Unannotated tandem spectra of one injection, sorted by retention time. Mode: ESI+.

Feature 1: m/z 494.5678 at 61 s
m/z | интенсивность (%)
--- | ---
158.963 | 7
162.018 | 2
224.904 | 3
226.952 | 12
242.287 | 3
264.855 | 2
270.320 | 2
282.902 | 2
288.921 | 8
362.921 | 4
424.896 | 2
452.482 | 5
456.310 | 2
463.787 | 2
475.473 | 2
491.061 | 2
491.282 | 3
494.565 | 100

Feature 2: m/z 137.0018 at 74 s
m/z | интенсивность (%)
--- | ---
95.952 | 8
97.994 | 100
98.995 | 8
99.992 | 10
106.003 | 8
106.025 | 8
106.999 | 55
115.985 | 7
116.004 | 23
118.000 | 8
119.954 | 6
121.090 | 6
125.008 | 5
125.989 | 8
134.922 | 6

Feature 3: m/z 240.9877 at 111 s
m/z | интенсивность (%)
--- | ---
127.073 | 8
130.086 | 9
146.006 | 9
148.964 | 8
153.125 | 9
156.879 | 8
161.064 | 8
162.084 | 9
162.973 | 100
164.955 | 8
194.929 | 9
197.910 | 11
197.930 | 10
198.120 | 12
198.995 | 8
203.905 | 9
205.083 | 9
224.108 | 8

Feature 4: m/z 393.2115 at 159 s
m/z | интенсивность (%)
--- | ---
149.025 | 16
195.120 | 4
208.092 | 5
233.023 | 4
253.072 | 4
299.122 | 4
302.059 | 5
310.982 | 4
320.919 | 4
322.268 | 4
323.978 | 4
329.179 | 10
336.007 | 4
337.025 | 4
339.888 | 4
366.854 | 4
391.165 | 5
393.211 | 100

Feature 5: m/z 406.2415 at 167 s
m/z | интенсивность (%)
--- | ---
147.117 | 10
182.103 | 11
241.079 | 11
309.163 | 11
328.149 | 10
355.096 | 15
371.186 | 12
372.235 | 14
374.214 | 21
387.116 | 11
390.244 | 37
392.224 | 11
401.147 | 11
403.145 | 15
403.207 | 17
404.183 | 15
404.224 | 50
406.240 | 100

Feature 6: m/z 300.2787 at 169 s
m/z | интенсивность (%)
--- | ---
106.078 | 5
140.143 | 13
142.084 | 6
156.065 | 8
156.092 | 5
171.127 | 6
179.961 | 6
209.153 | 10
220.113 | 5
222.106 | 6
235.171 | 6
236.171 | 7
239.247 | 6
252.057 | 8
263.731 | 11
283.160 | 6
284.111 | 5
300.277 | 100

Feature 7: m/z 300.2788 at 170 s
m/z | интенсивность (%)
--- | ---
140.143 | 8
141.145 | 3
142.127 | 2
152.053 | 2
162.974 | 3
209.153 | 3
216.953 | 2
222.108 | 4
235.170 | 2
250.074 | 2
263.732 | 3
264.235 | 3
275.192 | 2
280.097 | 3
280.125 | 2
298.112 | 4
298.146 | 2
300.278 | 100

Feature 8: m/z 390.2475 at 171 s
m/z | интенсивность (%)
--- | ---
91.054 | 14
107.085 | 9
140.056 | 9
149.023 | 23
180.083 | 11
218.051 | 9
228.137 | 10
344.210 | 8
356.201 | 13
357.168 | 8
358.217 | 16
370.219 | 8
372.231 | 11
374.216 | 24
376.232 | 41
387.234 | 12
388.229 | 100
390.243 | 32

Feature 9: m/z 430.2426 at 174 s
m/z | интенсивность (%)
--- | ---
152.048 | 10
153.039 | 10
158.055 | 9
211.098 | 14
219.022 | 9
275.021 | 9
293.102 | 14
311.126 | 9
333.167 | 10
355.099 | 10
366.112 | 10
381.674 | 9
391.189 | 11
411.142 | 11
412.302 | 10
413.142 | 15
413.304 | 10
430.237 | 100

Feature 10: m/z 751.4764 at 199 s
m/z | интенсивность (%)
--- | ---
155.047 | 10
157.101 | 10
185.037 | 10
272.212 | 8
335.138 | 9
345.052 | 10
345.203 | 8
348.183 | 9
368.965 | 8
373.202 | 9
377.199 | 9
389.262 | 9
390.236 | 9
476.228 | 9
527.266 | 9
630.974 | 9
657.065 | 10
751.472 | 100

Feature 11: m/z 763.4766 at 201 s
m/z | интенсивность (%)
--- | ---
149.093 | 6
207.135 | 6
241.099 | 6
345.170 | 6
382.274 | 7
400.258 | 6
455.010 | 5
472.323 | 7
492.116 | 5
500.340 | 6
511.122 | 5
530.025 | 7
540.685 | 5
583.196 | 8
668.810 | 6
707.308 | 5
761.422 | 6
763.471 | 100

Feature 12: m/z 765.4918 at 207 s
m/z | интенсивность (%)
--- | ---
175.074 | 1
193.087 | 1
226.959 | 1
315.134 | 1
383.168 | 1
391.243 | 1
399.717 | 1
474.328 | 2
475.330 | 1
482.232 | 1
498.306 | 1
500.312 | 1
518.315 | 1
656.876 | 1
763.036 | 1
763.474 | 35
763.615 | 1
765.488 | 100

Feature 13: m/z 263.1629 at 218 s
m/z | интенсивность (%)
--- | ---
133.068 | 2
134.093 | 2
143.072 | 2
152.056 | 2
160.031 | 2
182.096 | 2
185.021 | 2
192.041 | 2
219.086 | 2
226.917 | 2
235.130 | 2
235.210 | 2
245.126 | 2
246.098 | 3
260.230 | 2
261.131 | 48
261.236 | 4
263.162 | 100

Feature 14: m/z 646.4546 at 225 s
m/z | интенсивность (%)
--- | ---
169.054 | 7
214.973 | 6
267.966 | 6
290.161 | 7
319.192 | 7
347.956 | 8
363.139 | 7
383.172 | 6
389.199 | 6
410.080 | 25
412.072 | 14
446.105 | 7
449.938 | 8
519.339 | 7
597.675 | 6
609.109 | 9
643.277 | 14
646.448 | 100

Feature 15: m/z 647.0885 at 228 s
m/z | интенсивность (%)
--- | ---
222.019 | 17
352.049 | 10
366.088 | 9
410.078 | 56
411.083 | 15
412.075 | 23
414.077 | 18
437.194 | 16
541.063 | 8
565.127 | 14
609.107 | 46
610.105 | 12
611.103 | 17
612.106 | 14
643.276 | 11
644.275 | 10
645.086 | 100
647.083 | 58

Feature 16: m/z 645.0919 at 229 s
m/z | интенсивность (%)
--- | ---
222.021 | 6
366.089 | 10
410.077 | 42
411.083 | 11
412.077 | 12
437.190 | 23
438.195 | 11
541.060 | 6
552.069 | 6
554.067 | 5
565.116 | 5
586.198 | 5
609.108 | 54
610.111 | 9
611.105 | 19
612.107 | 12
643.275 | 5
645.088 | 100

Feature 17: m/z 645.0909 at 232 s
m/z | интенсивность (%)
--- | ---
119.088 | 4
176.124 | 4
222.022 | 6
358.112 | 4
366.089 | 4
410.079 | 27
412.075 | 7
437.192 | 10
438.188 | 5
498.698 | 4
609.107 | 27
610.104 | 4
611.108 | 11
625.098 | 4
641.265 | 4
643.262 | 5
643.342 | 4
645.086 | 100

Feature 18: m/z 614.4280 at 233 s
m/z | интенсивность (%)
--- | ---
168.044 | 5
177.089 | 5
185.016 | 7
290.168 | 5
318.225 | 5
331.838 | 6
337.251 | 5
360.156 | 5
434.326 | 6
437.197 | 8
468.830 | 5
476.228 | 6
501.836 | 5
527.215 | 5
530.148 | 6
536.961 | 5
583.364 | 5
614.421 | 100

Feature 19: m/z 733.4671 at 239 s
m/z | интенсивность (%)
--- | ---
196.078 | 4
247.142 | 5
256.076 | 5
256.121 | 5
258.154 | 7
329.172 | 7
365.202 | 7
428.225 | 10
495.260 | 7
546.287 | 5
572.637 | 5
658.086 | 5
660.830 | 6
679.294 | 5
686.753 | 5
692.633 | 5
731.415 | 7
733.460 | 100

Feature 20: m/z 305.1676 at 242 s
m/z | интенсивность (%)
--- | ---
137.059 | 12
157.161 | 10
165.051 | 98
172.100 | 17
175.072 | 12
176.084 | 13
181.122 | 13
205.083 | 100
221.152 | 12
226.965 | 11
230.243 | 13
249.149 | 11
264.202 | 12
289.182 | 18
303.112 | 19
303.154 | 26
303.199 | 11
303.231 | 19

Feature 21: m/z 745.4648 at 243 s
m/z | интенсивность (%)
--- | ---
141.092 | 1
226.952 | 4
265.154 | 2
268.193 | 5
295.725 | 1
373.206 | 1
375.212 | 1
381.277 | 3
382.282 | 2
406.257 | 2
437.210 | 3
454.312 | 2
565.400 | 3
583.173 | 2
632.641 | 1
658.756 | 2
743.411 | 1
745.463 | 100

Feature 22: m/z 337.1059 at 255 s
m/z | интенсивность (%)
--- | ---
131.086 | 2
169.104 | 1
183.080 | 1
191.149 | 2
196.859 | 1
199.144 | 1
218.115 | 1
222.989 | 1
239.200 | 1
273.998 | 1
284.148 | 1
285.045 | 1
303.128 | 1
315.180 | 1
317.201 | 1
335.102 | 2
335.218 | 12
337.104 | 100

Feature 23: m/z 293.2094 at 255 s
m/z | интенсивность (%)
--- | ---
97.117 | 3
109.101 | 3
118.071 | 3
121.033 | 3
139.110 | 3
157.085 | 2
159.128 | 2
160.131 | 7
195.118 | 2
207.096 | 3
220.021 | 2
245.153 | 2
249.182 | 3
273.223 | 3
274.189 | 4
291.155 | 6
291.192 | 11
293.208 | 100

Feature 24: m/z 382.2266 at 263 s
m/z | интенсивность (%)
--- | ---
128.064 | 6
134.093 | 7
138.136 | 5
142.975 | 6
185.021 | 5
239.121 | 5
260.147 | 5
262.144 | 6
275.143 | 5
275.182 | 10
292.145 | 5
302.169 | 5
315.193 | 16
321.686 | 5
337.180 | 8
340.197 | 5
353.181 | 5
382.225 | 100

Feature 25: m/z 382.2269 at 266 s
m/z | интенсивность (%)
--- | ---
134.096 | 2
224.111 | 2
239.130 | 1
263.149 | 1
278.145 | 1
292.144 | 1
294.162 | 2
301.105 | 1
307.688 | 1
315.188 | 1
325.702 | 1
334.705 | 1
339.692 | 1
358.195 | 2
360.138 | 1
375.232 | 3
375.729 | 2
382.225 | 100

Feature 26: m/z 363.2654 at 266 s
m/z | интенсивность (%)
--- | ---
131.137 | 10
134.097 | 13
167.119 | 10
173.110 | 9
185.165 | 14
197.169 | 10
216.100 | 20
222.183 | 15
247.144 | 10
250.180 | 100
251.189 | 13
251.246 | 10
281.234 | 11
298.210 | 86
298.317 | 10
299.214 | 30
326.211 | 11
363.262 | 20

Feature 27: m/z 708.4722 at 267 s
m/z | интенсивность (%)
--- | ---
250.181 | 60
251.182 | 8
266.181 | 6
297.242 | 6
349.242 | 9
363.266 | 66
364.265 | 20
365.267 | 7
365.293 | 6
382.227 | 14
547.382 | 11
564.125 | 8
603.167 | 6
690.728 | 6
705.346 | 6
705.457 | 6
706.353 | 6
708.471 | 100

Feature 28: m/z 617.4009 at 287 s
m/z | интенсивность (%)
--- | ---
159.043 | 9
245.109 | 15
257.107 | 21
261.072 | 9
291.194 | 16
307.160 | 15
309.199 | 10
313.168 | 13
327.171 | 9
331.182 | 100
332.188 | 19
333.200 | 20
334.198 | 18
350.229 | 9
351.187 | 11
362.162 | 9
375.162 | 9
378.126 | 9

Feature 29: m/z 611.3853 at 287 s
m/z | интенсивность (%)
--- | ---
50.948 | 11
211.060 | 33
229.076 | 15
239.094 | 100
240.101 | 16
250.175 | 24
251.182 | 13
252.189 | 23
257.105 | 47
267.093 | 14
307.158 | 98
308.162 | 16
325.168 | 61
326.172 | 26
331.186 | 13
343.176 | 32
365.269 | 19
477.336 | 12

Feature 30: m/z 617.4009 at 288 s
m/z | интенсивность (%)
--- | ---
187.074 | 7
216.102 | 9
243.090 | 8
245.113 | 12
257.114 | 25
310.116 | 9
313.175 | 9
323.219 | 7
329.166 | 7
331.185 | 100
332.192 | 23
332.230 | 7
333.200 | 10
351.213 | 7
401.247 | 7
448.121 | 7
468.671 | 7
581.338 | 7

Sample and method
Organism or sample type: Cyanobacteria
Mass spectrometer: maXis
Preparation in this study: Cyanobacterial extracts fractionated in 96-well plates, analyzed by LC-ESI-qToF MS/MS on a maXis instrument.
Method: LC-ESI-qToF MS/MS, maXis
Project: Cyanobacteria
MassIVE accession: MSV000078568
